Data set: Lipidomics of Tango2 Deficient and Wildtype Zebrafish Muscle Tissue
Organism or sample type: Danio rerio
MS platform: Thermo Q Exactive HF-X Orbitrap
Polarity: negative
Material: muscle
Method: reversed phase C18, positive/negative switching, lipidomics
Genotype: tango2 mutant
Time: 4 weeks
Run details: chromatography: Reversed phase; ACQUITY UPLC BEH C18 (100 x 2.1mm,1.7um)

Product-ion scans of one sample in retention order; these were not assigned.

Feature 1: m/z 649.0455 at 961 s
83.8841 | 1,
155.1428 | 1,
209.2032 | 1,
213.0158 | 3,
302.3292 | 1,
347.0116 | 2,
367.0209 | 2,
387.0238 | 2,
435.0229 | 20,
490.7548 | 1,
560.0318 | 1,
580.0568 | 2,
629.0375 | 4,
649.0457 | 100

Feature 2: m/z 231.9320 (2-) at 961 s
84.9377 | 27,
99.9248 | 100,
100.9325 | 40,
115.9199 | 63,
116.9277 | 52,
127.8689 | 15,
129.9356 | 29,
142.9438 | 31,
143.9514 | 50,
144.9226 | 25,
157.9309 | 13,
175.9415 | 98,
186.9341 | 45,
187.9415 | 61

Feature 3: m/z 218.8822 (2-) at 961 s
60.8729 | 8,
60.8758 | 15,
154.9930 | 13,
158.8929 | 10,
160.8416 | 51,
170.9872 | 24,
174.9894 | 41,
175.0368 | 11,
178.9419 | 8,
178.9924 | 29,
190.9918 | 19,
198.9813 | 33,
199.0000 | 36,
215.2187 | 100

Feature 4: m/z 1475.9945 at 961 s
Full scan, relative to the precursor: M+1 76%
126.9550 | 24,
142.0396 | 26,
152.9954 | 86,
279.2309 | 100,
281.2458 | 82,
317.8322 | 31,
532.5858 | 31,
709.1434 | 92

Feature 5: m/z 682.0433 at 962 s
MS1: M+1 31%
143.0108 | 21,
213.0142 | 34,
215.8862 | 27,
229.0104 | 7,
453.0338 | 100,
650.0552 | 8,
682.0441 | 49

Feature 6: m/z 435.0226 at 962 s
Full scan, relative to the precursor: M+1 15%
152.9952 | 1,
218.1013 | 2,
306.9984 | 1,
327.0058 | 3,
347.0124 | 2,
354.9835 | 1,
367.0200 | 1,
395.0110 | 1,
415.0198 | 3,
435.0233 | 100

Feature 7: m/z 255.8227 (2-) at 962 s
219.8455 | 100

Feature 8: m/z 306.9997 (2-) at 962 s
60.5977 | 3,
96.9591 | 3,
218.9205 | 6,
218.9464 | 4,
238.9923 | 3,
240.9908 | 3,
247.0007 | 4,
265.1484 | 2,
266.9839 | 12,
268.2005 | 2,
278.9863 | 2,
286.9922 | 34,
293.0551 | 2,
307.0001 | 100

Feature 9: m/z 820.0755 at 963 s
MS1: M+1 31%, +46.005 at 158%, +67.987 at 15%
148.9088 | 13,
170.0219 | 14,
218.0641 | 56,
370.2201 | 14,
400.4106 | 12,
517.7269 | 15,
820.0695 | 100

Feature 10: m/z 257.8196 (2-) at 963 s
215.2997 | 6,
219.8454 | 43,
221.8424 | 100

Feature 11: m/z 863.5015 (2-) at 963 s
60.9466 | 100,
65.8433 | 33,
69.1755 | 38,
77.7845 | 36,
132.8136 | 34,
165.0362 | 41,
213.0150 | 89,
382.0632 | 35,
405.4249 | 43,
448.8499 | 40,
638.0231 | 49,
701.8422 | 63,
814.2353 | 52

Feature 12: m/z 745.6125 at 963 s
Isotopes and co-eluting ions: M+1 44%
60.9419 | 22,
60.9449 | 11,
78.9580 | 37,
152.9952 | 48,
187.8944 | 10,
202.2373 | 13,
223.1600 | 10,
255.2301 | 10,
281.2487 | 100,
282.2518 | 12,
412.2862 | 11,
460.8941 | 13,
602.8900 | 11,
701.8571 | 18

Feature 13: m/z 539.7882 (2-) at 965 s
60.9466 | 34,
102.9480 | 50,
118.9431 | 32,
145.9297 | 18,
146.9380 | 100,
162.9332 | 18,
174.8790 | 40,
190.9282 | 51,
218.8689 | 30,
230.0553 | 16,
236.8785 | 26,
280.8705 | 43,
352.8567 | 18,
520.0199 | 25

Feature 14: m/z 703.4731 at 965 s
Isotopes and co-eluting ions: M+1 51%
78.9581 | 96,
152.9965 | 16,
218.9577 | 69,
239.2383 | 74,
375.2311 | 100,
393.2448 | 29,
678.7231 | 16

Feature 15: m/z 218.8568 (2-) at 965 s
60.5955 | 37,
61.9874 | 37,
79.2785 | 16,
101.5668 | 17,
143.4606 | 16,
160.8414 | 100,
170.9867 | 37,
174.9891 | 95,
175.0385 | 22,
178.9925 | 60,
190.9923 | 48,
198.9819 | 57,
198.9997 | 97,
201.8346 | 24

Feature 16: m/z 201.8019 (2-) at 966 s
159.8931 | 6,
164.8356 | 100,
166.8327 | 32,
201.8019 | 87

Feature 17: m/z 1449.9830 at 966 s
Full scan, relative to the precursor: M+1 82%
130.9173 | 21,
152.9953 | 100,
255.2316 | 26,
277.2150 | 65,
277.2515 | 20,
279.2314 | 78,
281.2470 | 72,
353.6924 | 25,
415.2187 | 29,
701.8568 | 30

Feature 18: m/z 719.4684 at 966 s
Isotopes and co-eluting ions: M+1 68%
60.9424 | 18,
78.9580 | 49,
152.9955 | 65,
209.1977 | 11,
255.2335 | 100,
281.2496 | 19,
696.2773 | 14,
709.6207 | 10

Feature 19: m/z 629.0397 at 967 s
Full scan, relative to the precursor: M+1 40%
60.9457 | 1,
60.9487 | 1,
141.1079 | 1,
170.8383 | 1,
214.9368 | 1,
214.9641 | 4,
214.9998 | 4,
215.0289 | 1,
316.3828 | 1,
323.6745 | 1,
460.9927 | 1,
501.0168 | 1,
609.0327 | 2,
629.0393 | 100

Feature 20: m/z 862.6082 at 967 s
60.9437 | 100,
60.9469 | 50,
176.9019 | 37,
213.0151 | 47,
490.8693 | 39,
498.8262 | 39,
508.9029 | 43,
543.0995 | 50,
702.7392 | 68,
702.8616 | 72

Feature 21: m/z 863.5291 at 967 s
77.9408 | 24,
81.0194 | 25,
213.0137 | 45,
219.0752 | 100,
243.9949 | 27,
608.7990 | 28

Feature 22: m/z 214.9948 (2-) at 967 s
60.5934 | 12,
116.9945 | 8,
125.8724 | 36,
128.9950 | 16,
148.3143 | 7,
153.1279 | 9,
157.8630 | 12,
159.0428 | 14,
166.9919 | 37,
182.8593 | 59,
194.9871 | 53,
195.0063 | 18,
214.9934 | 100,
219.0621 | 28

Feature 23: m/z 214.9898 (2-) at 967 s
116.9949 | 8,
125.8724 | 47,
128.9955 | 14,
153.1272 | 11,
157.8626 | 16,
159.0416 | 10,
166.9922 | 31,
167.0103 | 10,
182.8592 | 57,
194.9876 | 65,
195.0064 | 13,
197.1186 | 10,
214.9933 | 100,
219.0620 | 16

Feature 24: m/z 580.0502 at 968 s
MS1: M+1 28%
60.9452 | 1,
60.9485 | 2,
128.8969 | 1,
367.0361 | 9,
491.0454 | 2,
559.0366 | 2,
560.0392 | 2,
580.0502 | 100

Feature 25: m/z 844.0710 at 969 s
219.0567 | 100,
337.7993 | 20,
477.0017 | 23,
618.3253 | 21,
624.4444 | 23,
743.3950 | 23,
844.0611 | 43

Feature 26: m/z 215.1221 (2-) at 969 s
116.9949 | 19,
125.8726 | 100,
128.9948 | 20,
153.1278 | 12,
157.8621 | 26,
159.0419 | 16,
166.9923 | 55,
171.1024 | 14,
182.8592 | 90,
185.9127 | 11,
194.9879 | 90,
195.0062 | 22,
219.0473 | 22,
219.0729 | 32

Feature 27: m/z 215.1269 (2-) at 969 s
60.9516 | 14,
116.9948 | 17,
125.8727 | 74,
126.8795 | 12,
128.9950 | 22,
157.8621 | 26,
164.9953 | 10,
166.9922 | 67,
182.8599 | 100,
194.9870 | 68,
195.0056 | 22,
215.1287 | 27,
219.0353 | 10,
219.0651 | 13

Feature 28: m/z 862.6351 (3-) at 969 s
435.0195 | 100,
701.7785 | 90,
1124.3344 | 85,
1199.6478 | 82,
1671.6199 | 78

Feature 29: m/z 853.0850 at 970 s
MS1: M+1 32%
60.9458 | 13,
100.8747 | 7,
213.0148 | 14,
301.2378 | 8,
446.0912 | 8,
684.2281 | 10,
702.2542 | 14,
853.0875 | 100

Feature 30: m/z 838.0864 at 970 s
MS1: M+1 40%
60.9454 | 33,
152.9951 | 37,
257.7124 | 17,
283.2655 | 53,
284.2685 | 26,
314.3329 | 19,
556.5458 | 19,
635.4022 | 20,
688.0811 | 19,
702.7368 | 52,
725.6128 | 22,
838.0950 | 100
